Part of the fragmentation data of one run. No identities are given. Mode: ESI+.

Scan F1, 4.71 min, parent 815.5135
dominant, over 50% at m/z 815.5130.
trace, up to 4% at m/z 133.0812; 177.1112; 729.3947; 811.5532; 812.5657; 813.5004.

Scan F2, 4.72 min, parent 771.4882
dominant, over 50% at m/z 771.4865.
trace, up to 4% at m/z 133.0819; 685.3776; 768.5312; 769.3597; 769.4738.

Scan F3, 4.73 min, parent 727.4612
dominant, over 50% at m/z 727.4598.
trace, up to 4% at m/z 177.1105; 641.3511; 725.4536.

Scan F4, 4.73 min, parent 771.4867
dominant, over 50% at m/z 771.4854.
trace, up to 4% at m/z 133.0848; 177.1152; 210.1172; 685.3769; 767.5138; 768.5260; 769.3608; 769.4619.

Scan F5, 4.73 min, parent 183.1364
dominant, over 50% at m/z 183.1340.
major, 15 to 50% at m/z 99.0406.
minor, 4 to 15% at m/z 117.9341; 121.0891; 123.1155; 130.9640; 141.0862; 159.9668; 161.9680.

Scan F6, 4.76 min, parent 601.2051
dominant, over 50% at m/z 601.2052.
minor, 4 to 15% at m/z 233.0784; 381.0924.
trace, up to 4% at m/z 85.0960; 89.0544; 121.0606; 133.0817; 163.0682; 177.1091; 188.1012; 199.1220; 221.1396; 259.2051; 261.1108; 261.2282; 265.1706; 305.2448; 365.1380; 382.0909; 479.1705; 480.1717; 591.3649; 597.3860; 598.3903; 599.3701.

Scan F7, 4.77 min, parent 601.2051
dominant, over 50% at m/z 601.2044.
minor, 4 to 15% at m/z 233.0765; 381.0956; 479.1699.
trace, up to 4% at m/z 85.0952; 89.0546; 133.0827; 221.1384; 261.1082; 261.2179; 283.2586; 365.1346; 382.0995; 480.1709; 598.3904; 599.3693.

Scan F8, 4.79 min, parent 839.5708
dominant, over 50% at m/z 839.5691.
trace, up to 4% at m/z 835.6143; 836.6227; 837.5553; 837.6191.

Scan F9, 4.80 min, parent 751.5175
dominant, over 50% at m/z 751.5180.
minor, 4 to 15% at m/z 749.5012.

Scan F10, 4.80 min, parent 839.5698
dominant, over 50% at m/z 839.5699.
trace, up to 4% at m/z 133.0830; 835.6188; 836.6248; 837.5589.

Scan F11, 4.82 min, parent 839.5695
dominant, over 50% at m/z 839.5691.
trace, up to 4% at m/z 835.6227; 836.6201; 837.5549.

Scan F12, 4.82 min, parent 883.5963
dominant, over 50% at m/z 883.5963.
trace, up to 4% at m/z 177.1116; 879.6425; 880.6463; 881.5729; 881.6519.

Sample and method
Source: Homo sapiens
MS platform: maXis
Study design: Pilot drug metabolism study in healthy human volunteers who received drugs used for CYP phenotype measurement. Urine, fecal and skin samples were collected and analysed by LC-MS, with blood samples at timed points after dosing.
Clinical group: healthy
Material: skin
Title: DrugMetabolism
MassIVE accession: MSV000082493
